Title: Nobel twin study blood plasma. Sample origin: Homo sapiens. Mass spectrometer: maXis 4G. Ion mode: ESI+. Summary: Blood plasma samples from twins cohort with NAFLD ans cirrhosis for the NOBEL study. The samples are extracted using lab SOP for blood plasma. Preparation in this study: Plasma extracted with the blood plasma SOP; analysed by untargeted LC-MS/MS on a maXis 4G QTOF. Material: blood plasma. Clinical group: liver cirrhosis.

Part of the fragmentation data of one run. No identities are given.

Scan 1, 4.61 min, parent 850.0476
129.0974 8
175.9878 15
183.9579 8
200.9044 6
236.9686 10
256.9621 5
318.9189 6
320.9292 7
359.9509 8
412.8350 6
478.9536 5
482.9915 7
497.9958 7
594.9853 6
675.3522 6
675.9948 9
695.9738 7
756.3575 6
807.9964 100
809.0027 18
827.4338 7
850.0471 25

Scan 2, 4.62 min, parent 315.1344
85.0269 11
123.0563 3
133.0627 3
136.0762 2
150.0926 2
160.0983 2
169.0672 2
174.0885 2
188.0919 2
210.1227 3
213.1073 3
219.1387 3
225.1012 3
241.1019 3
255.1642 2
257.2502 3
269.1266 2
277.2220 2
280.1005 3
287.1449 3
303.8741 2
315.1352 100

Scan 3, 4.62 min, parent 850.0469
86.0994 7
171.8900 8
192.0747 5
199.9862 6
227.9290 7
228.9068 11
254.9660 13
287.9945 8
359.9569 9
407.1187 7
419.0504 6
426.0625 6
470.2408 6
493.9471 7
543.9622 6
694.3655 6
743.3078 7
807.9969 100
809.0058 14
810.0275 11
834.0583 9
850.0413 40

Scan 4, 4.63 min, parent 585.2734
148.1176 19
158.9003 19
159.9976 22
209.9974 16
279.1724 19
285.1206 30
305.2069 20
331.1004 20
343.1654 27
355.2650 23
382.1991 16
391.0177 16
392.1451 27
393.1450 17
407.0099 17
462.1892 20
463.2010 18
523.2309 17
568.2213 21
571.2968 23
582.2358 26
585.2651 100

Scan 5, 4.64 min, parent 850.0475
159.0875 6
166.1049 6
245.9361 7
269.1276 6
299.9288 7
312.9631 6
320.9077 7
333.0730 6
339.9380 8
361.9441 7
427.8321 7
465.0761 6
491.1645 6
542.0219 7
622.8441 7
662.5837 6
675.9672 8
695.9780 7
807.9952 100
808.9927 12
834.3248 8
850.0547 21

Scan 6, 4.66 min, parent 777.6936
133.9845 6
197.0580 19
217.9236 6
224.0647 6
253.0493 7
294.9702 7
323.9698 11
335.9625 10
336.9346 10
349.9678 14
350.9697 7
351.9714 10
379.9546 12
591.7618 8
604.7849 25
633.7543 12
693.9860 8
718.6564 8
731.6882 100
732.6924 20
760.6636 14
777.6894 88

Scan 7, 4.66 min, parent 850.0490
84.0412 6
129.9405 6
199.0701 8
203.0553 7
214.9319 8
319.9300 12
380.0223 7
383.9526 6
392.8590 6
451.9609 8
471.9625 8
538.7368 6
563.9653 11
568.2080 7
716.5463 8
724.7263 7
807.9413 8
808.0030 100
809.0056 31
814.1450 8
831.2222 7
850.0457 44

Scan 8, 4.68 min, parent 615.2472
227.1234 15
229.0988 14
237.1004 14
238.1064 15
253.1307 18
299.1351 27
312.9929 17
315.1374 37
403.1804 17
404.1951 14
438.2253 36
446.1247 16
450.0316 14
463.2115 21
523.2321 23
560.0743 15
582.2460 100
583.2530 45
584.2427 14
586.6552 15
597.2220 14
615.2544 16

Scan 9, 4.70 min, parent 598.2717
136.0748 24
157.0860 23
183.0983 29
220.0715 22
252.1285 26
281.0469 20
285.1198 39
287.1474 30
290.9204 19
299.1371 30
314.9234 20
330.1281 24
357.1880 19
370.1899 18
460.8956 20
464.1771 19
470.0639 26
487.2775 21
530.0114 20
562.4450 27
583.2767 25
598.2751 100

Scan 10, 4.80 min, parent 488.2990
129.0804 3
149.1312 2
216.1694 3
229.0970 2
253.0721 3
272.1570 3
294.9771 4
296.9192 3
315.1032 3
331.1533 3
341.9737 2
373.1278 2
378.1604 3
389.1560 2
413.2690 8
414.3127 3
415.2735 3
468.2343 2
470.2893 11
476.2791 3
486.2986 3
488.3004 100

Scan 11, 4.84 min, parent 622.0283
76.0396 2
158.0785 2
201.1633 4
212.9140 2
215.1802 2
245.9413 2
248.9179 2
254.9278 2
267.9444 3
274.9285 3
285.9608 2
339.2665 2
393.9726 4
414.3017 26
432.3124 18
433.3172 3
450.3284 3
455.9845 2
540.0112 8
558.0122 2
562.1907 2
622.0284 100

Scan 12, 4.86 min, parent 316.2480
85.0278 28
86.0325 2
94.0306 1
144.1029 3
155.1412 2
257.1317 1
257.1766 11
316.2496 100

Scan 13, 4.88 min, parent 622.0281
76.0396 3
145.0991 2
184.0734 2
189.1633 2
227.9292 3
246.9202 2
248.9129 2
267.9389 3
269.9388 4
309.9474 2
393.9678 2
414.2963 5
428.3104 2
432.3181 10
450.3214 10
455.9864 3
475.9984 3
477.9906 2
540.0110 5
558.0258 2
559.0167 2
622.0298 100

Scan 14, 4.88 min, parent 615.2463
159.0829 14
175.0401 13
224.1178 13
255.1061 23
287.1499 23
288.1495 16
310.7554 13
316.1396 15
338.1469 12
358.2013 15
414.2898 19
436.3661 13
450.2040 26
453.2231 13
465.2353 16
478.2023 33
479.2021 19
583.2467 35
584.2534 18
597.3887 14
599.1256 17
615.2463 100

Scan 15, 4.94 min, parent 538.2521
204.9682 2
248.9993 2
269.9052 2
282.0447 2
325.2909 2
326.9815 3
361.2558 2
365.2123 3
448.1773 3
478.2000 2
484.2128 2
502.2255 30
503.1844 3
503.2322 8
504.2333 4
505.2053 2
507.4906 4
520.1853 2
520.2358 32
521.2570 4
535.2158 2
538.2509 100

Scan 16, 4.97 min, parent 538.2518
85.1024 5
185.9926 4
195.1794 5
212.9196 5
216.9520 6
223.1473 4
241.0863 4
358.1508 7
361.2277 4
433.9483 4
474.9659 5
487.1964 6
498.4938 18
502.2289 56
503.2326 12
506.6973 4
507.9834 5
514.2221 5
520.0114 5
520.2311 28
535.5975 7
538.2493 100

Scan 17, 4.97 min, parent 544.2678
140.1117 7
201.0468 8
232.0835 7
248.9219 6
260.1394 7
301.1818 7
332.6610 6
347.2993 7
349.2964 9
454.9291 6
464.2923 6
479.2426 6
487.5928 7
489.4832 9
498.4903 36
498.9781 7
499.4884 6
507.5210 14
510.9319 7
522.0767 7
526.5087 9
544.2673 100

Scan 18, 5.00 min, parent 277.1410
80.9484 7
89.9361 7
104.9904 5
149.0217 6
162.1038 7
175.9192 5
180.9992 4
200.9579 4
229.0447 8
235.1705 5
249.0491 9
277.1445 100

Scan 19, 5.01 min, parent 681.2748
166.0890 9
172.0788 12
195.1085 10
209.0336 8
225.1055 21
253.1554 9
267.1252 9
271.1449 24
284.1205 8
285.1196 15
299.1392 100
300.1399 20
314.0051 10
411.1579 10
429.1634 57
430.1696 26
451.2083 11
531.2452 9
561.2487 8
652.2834 10
669.2116 9
678.3759 8

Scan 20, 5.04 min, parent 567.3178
137.0939 12
157.1013 12
173.1315 16
183.0738 13
202.1661 13
221.9657 12
245.1512 16
255.1711 13
309.2503 25
337.1153 14
338.2608 12
355.2638 55
373.2770 49
391.2831 100
392.2786 35
419.9543 16
430.8778 13
435.0066 13
439.1500 14
451.0144 14
452.9459 14
519.1580 12

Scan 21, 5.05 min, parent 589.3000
104.1047 16
149.1326 17
180.0995 25
184.0749 14
190.1651 16
213.1024 22
251.0794 21
260.9428 15
262.1539 18
301.1516 100
302.1526 18
343.1651 44
344.1778 23
349.6986 15
367.1612 15
381.3152 19
395.2867 18
412.8854 15
421.1749 15
581.2992 16
586.2726 36
589.3044 53

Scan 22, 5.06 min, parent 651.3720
86.0984 14
119.0872 20
147.1233 17
162.0910 18
224.9447 15
271.1065 14
299.1369 78
311.1535 14
321.8182 18
325.2119 15
475.3343 100
476.1590 15
476.3440 16
496.2024 14
502.2111 18
502.2494 22
538.2473 53
544.2718 44
545.2657 17
578.2430 24
596.2017 39
651.3635 91

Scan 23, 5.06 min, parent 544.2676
100.9895 4
146.1193 3
149.9450 3
159.1135 3
187.0320 3
201.0421 3
229.9268 3
263.0072 3
299.9250 4
320.9395 3
368.4478 3
399.2589 4
498.4902 11
499.1648 5
499.5011 3
506.2743 3
507.4993 8
507.9889 5
510.0152 3
511.5450 3
526.2646 7
544.2693 100

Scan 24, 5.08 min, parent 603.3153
299.1359 25
301.1510 23
310.7544 17
419.2208 25
420.2236 25
447.2219 30
448.2266 21
478.2336 67
479.2349 52
480.2414 20
502.2231 19
506.2914 15
522.2379 18
526.2520 16
540.2507 26
542.2433 17
544.2684 67
545.2694 35
562.5668 18
582.2543 15
601.2844 17
603.3174 100

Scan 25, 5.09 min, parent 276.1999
81.0717 4
95.0835 4
97.0639 9
137.1303 5
141.0240 6
163.1482 10
181.0280 4
181.1491 15
182.1630 4
185.9760 6
190.9822 4
192.1367 6
211.9874 9
214.0320 5
214.9270 4
223.2283 7
228.0367 8
259.1751 100
260.1763 27
261.1652 9
264.1313 4
276.1994 44

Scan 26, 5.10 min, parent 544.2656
120.0792 10
162.1122 8
211.8866 8
326.1007 8
331.2259 9
332.7089 12
368.9694 8
386.4738 11
451.4902 9
466.3131 14
498.4950 41
498.6646 9
498.7343 11
499.0273 15
499.4858 9
507.4906 29
508.5024 10
524.2817 15
526.2221 8
526.2598 13
542.2756 10
544.2710 100

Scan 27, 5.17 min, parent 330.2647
85.0276 23
113.0616 9
124.1153 4
144.1019 9
147.1149 4
169.1549 5
180.1071 4
184.9455 4
187.1783 5
197.0112 5
201.0854 5
204.9577 4
212.1274 4
226.9346 5
233.1005 5
238.1679 6
247.2422 4
271.1937 16
283.1072 4
301.0105 11
313.1576 4
330.2660 100

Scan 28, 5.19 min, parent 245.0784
85.0295 4
95.0848 4
106.0854 2
120.9536 4
124.0453 3
125.9877 4
128.1139 4
144.9907 6
218.9314 5
219.0076 3
230.1344 4
243.0758 3
245.0799 100

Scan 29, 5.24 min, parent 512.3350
86.0902 3
104.1048 23
125.0015 11
159.1165 3
184.0725 68
185.0758 6
199.0511 4
227.9242 3
255.2345 3
257.1893 3
289.1354 4
292.2995 3
307.0711 3
317.0276 3
337.1069 3
388.1767 5
478.2934 3
494.3225 5
494.3428 5
509.3067 3
510.2619 8
512.3372 100

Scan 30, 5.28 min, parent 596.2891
182.0977 2
198.0925 3
211.1236 7
225.1045 5
226.0811 2
229.1289 3
236.0940 3
243.1176 6
254.1254 3
255.1136 5
257.1270 2
271.1439 9
283.1163 4
284.1147 4
285.1231 10
297.1230 3
299.1390 100
300.1471 4
303.1285 12
314.1635 2
538.2658 3
542.2675 3

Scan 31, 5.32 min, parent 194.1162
107.0507 17
109.9018 13
123.1167 13
135.0646 11
136.0470 11
138.0632 11
151.0750 14
157.0221 13
177.0487 13
180.0601 7
194.1198 100

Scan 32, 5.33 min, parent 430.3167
82.9425 3
85.0277 19
95.0818 4
121.0975 3
123.1184 3
135.1151 5
154.9313 3
186.0664 3
197.0315 3
205.1934 3
221.1176 3
269.1802 4
273.2240 3
274.9573 3
287.2211 6
325.2444 5
340.1632 3
354.2384 3
369.9886 3
388.9118 3
411.3283 4
430.3181 100

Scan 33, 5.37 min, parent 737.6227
120.0821 50
129.1029 100
157.0693 19
187.1119 26
210.0891 20
213.0820 25
228.1702 18
239.1504 21
256.1645 17
326.2032 18
371.1655 22
395.1995 29
424.3287 19
452.1593 17
534.3420 20
562.1443 20
624.3348 24
669.3571 21
673.8105 22
733.9105 20
735.7568 18
736.0652 20

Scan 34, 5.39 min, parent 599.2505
183.0932 12
195.1059 9
225.1055 12
237.0999 10
256.1358 10
269.1283 12
274.2674 12
284.1213 11
285.1230 20
286.1385 19
288.1189 14
297.1221 33
297.2567 13
299.1372 15
313.1201 19
349.1897 10
404.1962 11
438.2891 10
464.1824 16
581.2426 30
582.2402 16
599.2558 100

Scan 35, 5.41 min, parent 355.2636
91.0532 9
93.0681 8
109.1018 8
123.0827 7
131.0837 16
149.1313 6
159.1151 9
171.1167 11
184.0728 6
191.1056 7
199.1505 9
215.1757 7
230.1598 8
247.1729 15
273.1981 6
281.2967 10
297.0713 6
301.2556 6
319.2462 10
335.1090 6
337.2538 9
355.2658 100

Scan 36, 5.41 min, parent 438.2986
83.0820 5
95.0869 5
145.0506 6
184.0345 6
184.0707 7
189.1620 5
190.0695 4
192.0670 4
192.9162 5
194.9459 6
243.0255 6
252.8018 4
284.3416 4
303.2500 5
347.1472 5
362.2885 5
373.1830 6
377.8140 5
386.1254 4
397.0556 4
414.6530 5
438.2958 100

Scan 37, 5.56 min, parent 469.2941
147.1165 5
158.0807 5
159.1174 5
161.1331 7
177.1265 5
201.1630 8
215.1782 7
321.2583 6
339.2688 12
408.2572 8
414.2990 100
415.3049 32
416.3111 5
426.2697 12
432.3101 36
433.3151 9
450.3234 11
451.2815 6
451.7911 7
452.2448 12
453.2525 5
454.2910 9

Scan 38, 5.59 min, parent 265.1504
98.1053 52
105.0324 40
119.0815 52
128.9943 44
134.1053 46
138.0563 35
147.1210 55
150.0066 34
163.1469 49
165.0601 59
174.1389 38
181.1044 45
185.1332 77
187.1503 34
204.9422 41
205.0381 37
226.1309 62
231.1436 43
245.1360 100
254.1237 89
257.8288 37
263.1473 78

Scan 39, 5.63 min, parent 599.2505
175.1481 15
180.0970 14
227.1161 30
228.1192 26
271.1111 27
283.1115 18
285.1189 18
287.1404 100
290.1142 15
297.1205 14
299.1430 24
301.1479 25
313.1169 27
371.1538 17
420.1175 15
471.2585 19
479.1928 18
539.2620 19
592.2580 16
596.3539 15
597.2427 17
599.2522 88

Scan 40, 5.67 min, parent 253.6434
83.0188 30
93.0702 38
107.0869 26
109.0994 68
125.0151 27
131.0834 38
154.0576 30
163.1529 30
179.0371 26
197.0875 34
200.0741 31
201.1636 33
210.1267 100
219.2062 30
221.0832 57
230.1304 40
236.1331 26
243.1152 26
245.1307 27
247.0143 30
248.0087 54
251.0188 38

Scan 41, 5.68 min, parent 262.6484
79.0536 87
81.0696 91
83.0871 41
107.0882 69
109.0643 35
117.9592 35
129.0696 37
137.1306 36
149.1159 34
161.1327 32
165.0195 31
169.0992 41
175.1476 40
188.0860 41
189.1113 37
189.1375 37
195.0884 35
233.1313 39
239.7454 47
245.1430 74
254.1368 100
255.1438 37

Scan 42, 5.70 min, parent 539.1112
209.1149 6
221.1049 5
287.0065 5
325.9093 5
339.0124 5
342.1581 7
343.1349 5
358.1452 7
399.0726 5
401.1955 5
418.0613 6
420.0845 6
422.0864 7
442.4959 5
450.0930 8
453.1243 6
480.1010 10
498.4916 12
504.2405 5
507.4956 9
537.0970 7
539.1090 100

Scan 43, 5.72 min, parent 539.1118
81.0752 14
105.1140 13
129.0697 14
147.1194 15
155.0816 13
162.1130 17
186.9228 16
194.1932 11
367.3627 11
377.0710 12
414.2594 15
448.1940 14
450.0867 30
452.0584 18
480.4861 22
489.8888 12
498.4879 24
499.0021 22
507.5128 25
520.1633 14
536.3430 22
539.1115 100

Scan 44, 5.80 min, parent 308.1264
101.0968 9
115.0782 8
117.0874 8
136.9306 7
139.0765 7
146.0711 7
151.9708 7
155.0350 8
206.9518 7
208.1347 8
241.0000 9
242.0433 13
246.2229 7
246.8655 7
256.0966 7
260.0975 10
264.9915 7
280.0689 11
289.1757 13
297.9058 9
300.1327 13
308.1275 100

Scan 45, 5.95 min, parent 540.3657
86.0983 3
104.1068 39
105.1107 4
125.0029 9
166.0237 2
181.1541 3
184.0734 100
185.0769 5
216.0807 3
275.0363 3
398.8950 4
440.0722 3
459.3438 6
498.4959 7
504.3224 3
507.4553 3
507.4995 4
522.3441 6
522.3644 6
523.3643 5
528.4789 3
540.3679 89

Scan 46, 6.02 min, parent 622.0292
125.9905 3
137.1305 4
165.9438 4
228.9106 5
229.9231 6
244.9266 4
245.9342 6
254.9234 4
267.9502 4
274.9305 4
287.9428 4
290.9288 6
311.9481 4
331.9562 5
393.9731 5
413.9742 4
415.9683 4
434.2055 4
477.9974 5
540.0013 10
584.2094 4
622.0311 100

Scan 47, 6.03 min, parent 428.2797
83.0847 10
86.0978 9
147.0767 9
147.1174 12
157.0981 9
158.0850 8
175.1100 14
192.1507 7
196.0893 8
199.1544 13
210.9522 7
217.1627 19
238.9011 8
249.1512 8
277.2053 7
335.2364 13
354.2485 18
368.1317 8
371.2145 14
378.0762 8
426.1716 8
428.2811 100

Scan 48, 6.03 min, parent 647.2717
188.0707 9
225.1049 18
229.0945 10
239.1225 12
240.1310 10
241.1295 11
242.0954 14
255.1134 17
271.1019 9
284.1201 9
285.1265 10
299.1350 100
300.1422 28
301.1198 23
301.1488 20
308.1128 9
313.1463 11
327.1394 9
345.1552 9
441.1689 13
644.2730 9
647.2695 97

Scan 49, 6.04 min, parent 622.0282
225.9254 3
227.9275 3
243.9461 2
245.9313 4
247.9317 6
259.9084 2
265.9464 3
267.9359 3
269.9423 7
287.9518 4
288.9316 3
290.9223 3
329.9552 2
331.9511 6
351.9656 2
393.9550 3
435.2473 3
455.9828 3
477.9994 4
540.0059 11
603.1772 6
622.0301 100

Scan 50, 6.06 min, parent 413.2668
141.1026 10
142.9405 9
166.0894 7
167.1457 10
170.0962 16
172.1613 8
214.1637 6
242.9108 8
250.9438 6
265.1221 6
285.9945 11
308.2420 6
320.2127 7
331.0501 7
348.1512 8
363.2740 9
371.0978 12
389.1792 9
395.6594 7
400.2278 9
405.2136 10
413.2689 100

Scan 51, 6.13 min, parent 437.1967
97.1004 4
145.1017 9
148.9837 7
175.1064 7
183.0267 5
194.9213 4
201.1682 5
227.9720 6
259.1653 7
273.1165 4
287.0438 5
303.1212 10
305.1392 4
310.9417 5
320.0702 5
349.1752 4
355.0924 4
360.2864 5
417.2077 7
434.3004 5
435.2047 13
437.1928 100

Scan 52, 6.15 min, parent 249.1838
124.0909 11
125.0888 8
138.9965 8
140.9900 7
156.0454 15
160.0246 7
165.0019 9
178.9350 5
185.1187 5
195.1056 6
198.0688 5
207.0255 11
209.0760 6
218.0388 10
247.0668 9
249.1841 100

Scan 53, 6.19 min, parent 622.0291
124.9904 3
159.1143 5
186.9639 3
226.9201 4
227.9283 4
247.9338 5
255.2122 13
269.9366 5
287.9528 3
289.9379 4
291.9403 4
311.9538 4
331.9617 5
373.9636 4
393.9746 4
413.9876 4
437.1965 15
438.1886 7
457.9895 4
540.0072 8
558.0336 3
622.0288 100

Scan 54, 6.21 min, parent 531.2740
118.0864 4
119.0851 100
120.0883 7
133.0642 13
135.0812 3
263.1282 7
397.2032 6
411.1809 2
531.2750 14

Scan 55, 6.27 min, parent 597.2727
136.0824 7
196.1035 6
209.0957 7
237.0957 7
268.1136 9
271.1389 6
285.1267 8
291.1295 7
297.1239 42
299.1380 9
300.1327 6
311.1353 45
312.1461 13
315.1626 6
354.1907 7
407.1927 6
436.1842 9
437.2042 8
446.1831 6
461.1543 6
518.2143 7
597.2743 100

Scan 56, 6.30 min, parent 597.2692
217.1290 7
238.1046 8
241.1361 7
242.1444 8
251.1190 6
297.1242 37
298.1220 10
298.8954 7
311.0594 8
311.1053 10
311.1392 9
387.1528 9
389.1407 6
418.1835 6
426.3036 8
450.2036 6
466.2419 8
480.2606 11
495.2012 7
510.1086 6
571.2469 10
597.2712 100

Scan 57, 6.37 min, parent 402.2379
120.9617 15
123.1172 17
162.9420 12
178.9819 12
189.9407 15
199.1343 16
264.2716 17
266.2675 12
275.0547 12
286.2605 13
300.8810 13
301.2132 13
304.2625 71
305.2380 14
305.2621 21
311.1572 14
347.0420 13
348.3660 14
366.0604 16
367.2053 12
380.1344 22
402.2430 100

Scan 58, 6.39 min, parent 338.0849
80.9474 4
100.8508 3
115.0524 5
121.1018 4
124.0725 5
134.0585 6
150.0555 19
160.0357 4
164.9290 4
178.0497 100
179.0499 10
194.0275 38
200.9471 6
210.0198 5
235.0545 3
279.1948 4
283.0802 4
286.9528 3
308.9666 4
316.1409 3
328.7050 7
338.0804 22

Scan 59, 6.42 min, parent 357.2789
82.0743 9
95.0841 6
109.1034 8
133.1009 7
135.1178 10
145.1024 8
147.1148 13
149.1320 9
159.1149 12
161.1319 9
163.1497 9
181.1223 8
189.1642 9
195.1365 8
203.1740 10
215.1782 10
241.1909 7
261.1945 10
275.2058 12
332.6719 7
339.2518 7
357.2837 100

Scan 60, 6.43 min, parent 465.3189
86.0965 4
104.1060 43
125.0000 14
166.0634 2
184.0731 100
185.0789 3
258.1101 4
285.2442 5
429.3010 11
430.3037 3
450.2991 9
451.3000 2

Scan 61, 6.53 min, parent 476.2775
82.9448 13
83.0854 16
86.0960 18
104.1058 11
109.1020 12
124.0263 11
129.1254 11
184.0736 27
216.0675 13
283.2685 16
304.2612 15
317.2324 11
335.2595 83
336.1360 12
336.2599 20
376.0225 11
414.2429 19
429.2196 16
455.3124 12
458.2635 53
474.2439 16
476.2802 100

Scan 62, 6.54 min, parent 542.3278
124.9990 13
137.1372 12
154.0145 12
184.0746 100
193.1675 11
247.9338 12
363.2776 21
415.2769 18
418.1471 13
420.9888 12
445.2182 12
473.2703 11
481.2278 12
492.0840 12
498.4912 55
499.0238 14
507.5027 33
507.6643 11
508.4816 15
511.5458 15
540.3229 14
542.3253 26

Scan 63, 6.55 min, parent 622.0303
125.9898 3
161.9754 3
186.9711 3
212.9147 3
214.0415 3
227.9281 4
241.9451 3
243.1249 3
267.9413 4
287.9465 3
289.9420 6
290.9353 3
311.9470 4
329.9520 6
331.9478 3
393.9683 4
411.9799 3
455.9847 3
477.9896 4
540.0077 11
558.0200 3
622.0299 100
